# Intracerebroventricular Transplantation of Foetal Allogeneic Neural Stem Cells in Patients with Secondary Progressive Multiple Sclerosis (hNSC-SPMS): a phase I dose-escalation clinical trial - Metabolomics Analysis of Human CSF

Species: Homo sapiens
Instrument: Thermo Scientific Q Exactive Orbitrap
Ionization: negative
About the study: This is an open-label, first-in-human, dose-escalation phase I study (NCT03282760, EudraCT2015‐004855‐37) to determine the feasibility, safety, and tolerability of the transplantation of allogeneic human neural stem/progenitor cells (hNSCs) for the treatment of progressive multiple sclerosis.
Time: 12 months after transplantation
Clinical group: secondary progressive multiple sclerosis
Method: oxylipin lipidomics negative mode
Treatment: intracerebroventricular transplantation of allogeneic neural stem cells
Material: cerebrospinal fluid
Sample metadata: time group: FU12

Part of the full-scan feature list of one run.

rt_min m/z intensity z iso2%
2.40 225.915 2.4e4 - -
2.40 411.158 1.9e5 1 33
2.41 428.093 2.1e4 - -
2.41 745.139 2.0e4 - -
2.42 222.679 1.1e5 - -
2.42 235.944 6.9e4 - -
2.42 390.077 3.3e4 - -
2.42 168.066 2.1e4 - -
2.42 184.097 2.0e4 - -
2.42 493.070 2.0e4 - -
2.42 216.966 1.9e4 - -
2.42 535.997 2.9e5 1 26
2.42 226.006 1.8e5 - -
2.42 242.038 1.3e5 - -
2.42 227.004 1.3e5 - -
2.42 291.016 1.3e5 - -
2.42 243.036 1.1e5 - -
2.42 343.962 1.0e5 - -
2.42 385.962 9.2e4 - -
2.42 357.008 8.9e4 - -
2.42 375.933 8.2e4 - -
2.42 277.016 8.2e4 - -
2.42 287.045 7.8e4 - -
2.42 331.009 7.7e4 - -
2.42 365.904 7.4e4 - -
2.42 485.978 7.2e4 - -
2.42 340.964 6.4e4 - -
2.42 309.014 5.3e4 - -
2.42 367.901 4.3e4 - -
2.42 447.064 4.1e4 - -
2.42 283.086 3.7e4 - -
2.42 383.983 3.4e4 - -
2.42 342.965 3.4e4 - -
2.42 377.929 3.2e4 - -
2.42 279.013 3.1e4 - -
2.42 329.927 2.9e4 - -
2.42 411.950 2.9e4 - -
2.42 331.071 2.8e4 - -
2.42 180.923 2.8e4 - -
2.42 756.074 2.7e4 - -
2.42 333.933 2.5e4 - -
2.42 459.999 2.4e4 - -
2.42 344.960 2.4e4 - -
2.42 552.149 2.2e4 - -
2.42 104.953 2.0e4 - -
2.43 223.375 1.4e5 - -
2.43 185.118 1.1e5 - -
2.43 180.973 1.1e5 - -
2.43 227.129 4.5e4 - -
2.43 145.930 3.4e4 - -
2.43 403.198 2.3e4 - -
2.43 210.950 2.0e4 - -
2.43 352.986 1.9e4 - -
2.43 300.026 1.2e5 - -
2.43 301.023 8.7e4 - -
2.43 335.917 2.6e4 - -
2.43 367.014 2.5e4 - -
2.43 353.014 2.2e4 - -
2.43 429.213 2.0e4 - -
2.44 316.948 3.3e4 - -
2.44 156.998 3.2e4 - -
2.44 290.941 2.2e4 - -
2.44 234.911 2.0e4 - -
2.45 270.079 1.4e5 1 -
2.45 303.989 1.3e5 - -
2.45 267.072 2.7e4 - -
2.45 235.926 7.7e4 - -
2.45 327.974 3.8e4 - -
2.46 201.113 1.5e5 1 -
2.46 289.166 3.6e4 - -
2.46 104.927 2.2e4 - -
2.47 118.926 5.9e4 - -
2.47 223.094 3.0e4 - -
2.47 381.203 6.5e4 1 -
2.48 301.006 1.1e5 - -
2.48 152.034 5.9e4 - -
2.48 285.090 3.1e4 - -
2.48 232.988 2.6e4 - -
2.48 282.995 2.1e4 - -
2.49 302.005 2.4e4 - -
2.49 375.025 2.0e4 - -
2.50 159.102 9.8e4 - -
2.50 296.148 4.1e4 - -
2.51 198.059 5.6e4 - -
2.51 182.118 2.3e4 - -
2.52 187.133 5.9e4 - -
2.52 253.955 4.1e4 - -
2.52 182.921 2.0e4 - -
2.53 300.026 9.1e4 - -
2.53 229.054 2.0e5 1 -
2.54 118.926 6.1e4 - -
2.54 226.966 1.9e4 - -
2.55 233.947 1.9e4 - -
2.57 239.129 2.4e4 - -
2.57 359.150 2.3e4 - -
2.57 409.224 2.0e4 - -
2.57 178.993 1.9e4 - -
2.58 237.044 2.6e4 - -
2.58 253.145 2.0e4 - -
2.60 417.213 3.7e4 - -
2.60 411.239 2.4e4 - -
2.61 178.948 2.7e4 - -
2.61 253.108 2.3e4 - -
2.61 152.034 6.9e4 - -
2.61 487.255 5.3e4 - -
2.64 367.159 5.5e4 - -
2.64 239.446 1.9e4 - -
2.64 271.155 6.0e4 - -
2.64 206.972 3.1e4 - -
2.64 127.039 3.0e4 - -
2.65 277.016 3.2e4 - -
2.65 485.977 2.1e4 - -
2.66 287.045 2.1e5 - -
2.66 242.038 1.6e5 1 -
2.66 211.046 1.5e5 - -
2.66 243.036 1.4e5 - -
2.66 168.999 8.5e4 - -
2.66 151.988 4.9e4 - -
2.66 385.962 3.0e4 - -
2.66 288.044 2.8e4 - -
2.66 152.967 2.6e4 - -
2.66 371.190 2.6e4 - -
2.66 152.985 2.6e4 - -
2.66 289.041 2.4e4 - -
2.66 343.962 2.4e4 - -
2.66 118.926 5.9e4 - -
2.66 316.075 2.7e4 - -
2.66 167.071 2.1e4 - -
2.68 197.118 3.4e4 - -
2.68 239.903 3.3e4 - -
2.68 285.171 2.1e4 - -
2.68 237.111 1.9e4 - -
2.70 355.177 3.3e4 - -
2.70 243.070 3.7e4 - -
2.72 333.208 3.3e4 - -
2.72 118.926 6.0e4 - -
2.72 339.182 2.3e4 - -
2.73 164.895 4.0e4 - -
2.74 127.039 2.6e4 - -
2.74 303.182 3.5e4 - -
2.75 230.956 2.1e4 - -
2.76 215.129 1.3e5 - -
2.76 208.061 2.1e4 - -
2.76 260.916 2.0e4 - -
2.77 431.229 1.0e5 1 -
2.77 245.083 3.7e4 - -
2.77 453.211 2.3e4 - -
2.78 205.988 2.2e4 - -
2.79 118.926 6.2e4 - -
2.79 322.084 2.2e4 - -
2.80 181.897 2.1e4 - -
2.80 310.164 2.2e5 1 -
2.80 264.158 9.5e4 - -
2.80 300.135 5.5e4 - -
2.80 354.190 2.1e4 - -
2.80 378.151 2.1e4 - -
2.80 222.679 2.0e4 - -
2.81 225.149 4.0e4 - -
2.81 237.044 3.0e4 - -
2.81 196.134 1.9e4 - -
2.82 152.978 5.0e4 - -
2.83 226.987 5.1e4 - -
2.85 166.050 4.4e4 - -
2.85 353.014 3.4e4 - -
2.85 127.039 2.5e4 - -
2.85 190.011 2.1e4 - -
2.85 300.026 1.3e5 - -
2.85 301.023 8.9e4 - -
2.85 118.926 5.7e4 - -
2.85 367.014 4.2e4 - -
2.85 345.032 3.5e4 - -
2.85 297.244 3.0e4 - -
2.86 223.376 2.4e4 - -
2.86 239.445 2.0e4 - -
2.88 249.978 2.0e5 - -
2.89 255.160 2.4e4 - -
2.89 251.096 5.7e4 - -
2.89 197.154 2.1e4 - -
2.90 369.174 3.3e4 - -
2.93 118.926 5.4e4 - -
2.94 179.071 8.1e4 - -
2.94 116.920 5.2e4 - -
2.94 209.082 2.7e4 - -
2.95 222.085 2.7e4 - -
2.96 199.133 1.0e5 1 -
2.96 269.140 2.3e4 - -
2.97 304.040 3.3e4 - -
2.99 173.118 1.0e5 - -
2.99 273.171 5.9e4 - -
3.00 221.983 2.3e4 - -
3.00 409.235 1.9e4 - -
3.02 377.004 2.0e4 - -
3.02 221.082 2.0e5 - -
3.02 302.005 6.0e4 - -
3.02 281.137 4.0e4 - -
3.02 289.070 4.0e4 - -
3.02 239.949 2.4e4 - -
3.02 200.858 2.0e4 - -
3.03 303.003 4.5e4 - -
3.03 282.995 4.2e4 - -
3.03 347.011 4.1e4 - -
3.04 211.134 4.4e4 - -
3.05 160.892 6.6e4 - -
3.05 449.276 2.1e4 - -
3.07 299.187 3.1e4 - -
3.07 362.173 2.2e4 - -
3.07 317.197 5.4e4 - -
3.08 357.014 8.2e4 1 16
3.09 375.025 1.7e5 1 15
3.09 251.127 2.1e4 - -
3.09 229.144 1.3e5 1 -
3.10 295.155 5.7e4 - -
3.11 315.058 1.8e5 - -
3.11 351.035 7.3e4 - -
3.11 403.946 6.9e4 1 48
3.11 291.016 6.9e4 - -
3.11 413.975 5.3e4 - -
3.11 439.153 3.9e4 - -
3.11 300.043 3.9e4 - -
3.11 316.057 3.6e4 - -
3.11 385.022 3.3e4 - -
3.11 353.031 3.2e4 - -
3.11 317.055 2.5e4 - -
3.11 365.035 2.1e4 - -
3.11 359.022 2.0e4 - -
3.11 148.949 1.9e4 - -
3.12 195.102 1.1e5 - -
3.12 261.075 6.1e4 - -
3.12 127.039 2.5e4 - -
3.13 223.376 2.6e4 - -
3.14 249.113 5.3e4 - -
3.14 331.176 1.9e4 - -
3.15 256.192 9.9e4 - -
3.15 221.118 1.2e5 - -
3.16 289.106 3.8e4 - -
3.16 210.150 2.1e4 - -
3.17 118.926 4.8e4 - -
3.20 195.138 3.8e4 - -
3.22 315.181 7.7e4 1 -
3.22 215.165 6.7e4 - -
3.22 209.154 1.8e5 1 -
3.22 253.145 1.0e5 - -
3.22 321.132 3.2e4 - -
3.23 324.218 4.8e4 - -
3.23 127.039 2.3e4 - -
3.24 271.192 2.6e4 - -
3.24 173.030 2.3e4 - -
3.26 373.045 3.0e5 1 17
3.26 300.026 5.1e4 - -
3.26 327.182 2.5e4 - -
3.26 427.033 2.2e4 - -
3.27 299.027 2.7e5 - -
3.27 193.086 1.3e5 - -
3.27 301.024 4.2e4 - -
3.27 255.055 3.8e4 - -
3.27 127.039 2.6e4 - -
3.27 146.081 2.4e4 - -
3.28 316.057 1.8e5 - -
3.28 413.975 1.0e5 - -
3.28 297.581 5.9e4 - -
3.28 296.511 5.7e4 - -
3.28 292.016 5.5e4 - -
3.28 359.022 4.7e4 - -
3.28 446.085 4.3e4 - -
3.28 293.013 3.9e4 - -
3.28 368.977 3.2e4 - -
3.28 405.089 2.9e4 - -
3.28 270.216 2.3e4 - -
3.28 359.003 2.0e4 - -
3.28 168.066 2.0e4 - -
3.28 264.030 1.9e4 - -
3.28 385.024 2.2e5 1 11
3.28 300.043 2.1e5 1 -
3.28 320.033 2.0e5 - -
3.28 403.946 1.2e5 1 39
3.28 301.006 1.0e5 - -
3.28 208.975 8.6e4 - -
3.28 686.012 8.3e4 1 30
3.28 418.962 8.2e4 - -
3.28 227.986 7.4e4 - -
3.28 434.991 7.4e4 - -
3.28 301.040 7.3e4 - -
3.28 154.946 7.2e4 - -
3.28 371.975 6.8e4 - -
3.28 527.021 6.5e4 - -
3.28 454.981 6.0e4 - -
3.28 370.977 5.6e4 - -
3.28 228.983 5.4e4 - -
3.28 245.996 4.9e4 - -
3.28 372.973 4.3e4 - -
3.28 317.626 4.3e4 - -
3.28 684.036 4.0e4 - -
3.28 453.013 3.9e4 - -
3.28 399.010 3.8e4 - -
3.28 559.996 3.7e4 - -
3.28 561.976 3.6e4 - -
3.28 385.012 3.6e4 - -
3.28 431.031 3.3e4 - -
3.28 215.004 3.1e4 - -
3.28 446.995 3.1e4 - -
3.28 283.192 2.8e4 - -
3.28 507.031 2.8e4 - -
3.28 359.084 2.7e4 - -
3.28 463.957 2.6e4 - -
3.28 282.995 2.6e4 - -
3.28 204.940 2.3e4 - -
3.28 405.028 2.1e4 - -
3.28 345.032 2.0e4 - -
3.28 671.100 2.0e4 - -
3.28 355.029 2.0e4 - -
3.29 407.069 2.7e5 1 17
3.29 287.045 1.4e5 - -
3.29 375.025 9.7e4 1 17
3.29 272.993 8.7e4 - -
3.29 357.015 8.1e4 - -
3.29 419.960 8.0e4 - -
3.29 421.085 6.8e4 - -
3.29 321.030 6.5e4 - -
3.29 400.989 5.5e4 - -
3.29 461.960 4.8e4 - -
3.29 420.958 4.4e4 1 -
3.29 594.123 4.3e4 - -
3.29 397.003 4.1e4 - -
3.29 316.446 3.8e4 - -
3.29 246.994 3.7e4 - -
3.29 416.962 3.5e4 - -
3.29 487.948 2.4e4 - -
3.29 409.932 2.4e4 - -
3.29 210.955 2.3e4 - -
3.30 227.165 1.1e5 1 -
3.30 127.038 2.5e4 - -
3.31 156.980 4.0e4 - -
3.31 202.939 1.9e4 - -
3.32 191.107 2.8e4 - -
3.32 261.099 2.5e4 - -
3.33 240.064 4.4e4 - -
3.33 177.091 3.3e4 - -
3.33 127.039 2.6e4 - -
3.36 397.221 2.5e4 - -
3.37 329.234 2.0e5 1 -
3.37 217.112 3.8e4 - -
3.37 431.123 3.3e4 - -
3.39 381.966 2.0e5 - -
3.39 150.008 2.6e5 - -
3.39 223.677 2.5e5 - -
3.39 243.035 2.3e5 - -
3.39 121.028 1.4e5 - -
3.39 353.013 1.3e5 - -
3.39 158.978 1.2e5 - -
3.39 357.014 9.8e4 - -
3.39 600.026 9.5e4 - -
3.39 151.050 8.4e4 - -
3.39 433.964 7.9e4 - -
3.39 135.044 7.4e4 - -
3.40 497.093 2.0e5 - -
3.40 285.082 1.9e5 - -
3.40 582.141 1.6e5 - -
3.40 164.926 1.3e5 - -
3.40 135.047 1.2e5 - -
3.40 192.980 1.2e5 - -
3.40 162.893 1.1e5 - -
3.40 118.961 1.0e5 - -
3.40 150.988 1.0e5 - -
3.40 102.932 9.4e4 - -
3.40 159.065 8.8e4 - -
3.40 655.160 3.0e5 - -
3.40 464.113 2.5e5 - -
3.40 151.005 2.1e5 - -
3.40 463.234 2.0e5 - -
3.40 411.239 2.0e5 - -
3.40 224.671 1.9e5 - -
3.40 384.950 1.7e5 - -
3.40 351.034 1.6e5 - -
3.40 225.757 1.4e5 - -
3.40 221.048 1.3e5 - -
3.40 241.447 1.3e5 - -
3.40 593.122 1.1e5 - -
3.40 307.047 1.0e5 - -
3.40 409.969 8.7e4 - -
3.41 355.029 2.7e5 - -
3.41 277.034 1.4e5 - -
3.41 729.179 1.3e5 1 -
3.41 581.141 2.6e5 - -
3.41 530.042 1.2e5 - -
3.42 779.365 1.2e5 - -
3.42 128.034 8.7e4 - -
3.42 149.936 7.6e4 - -
3.43 484.999 2.1e5 - -
3.43 373.953 1.6e5 - -
3.43 106.040 1.0e5 - -
3.43 101.932 9.4e4 - -
3.43 201.038 7.3e4 - -
3.43 218.982 2.8e5 - -
3.43 284.085 1.1e5 - -
3.43 154.086 6.7e4 - -
3.43 138.055 5.8e4 - -
3.43 164.082 5.7e4 - -
3.44 114.933 9.1e4 - -
3.44 308.035 7.3e4 - -
3.44 340.983 5.9e4 - -
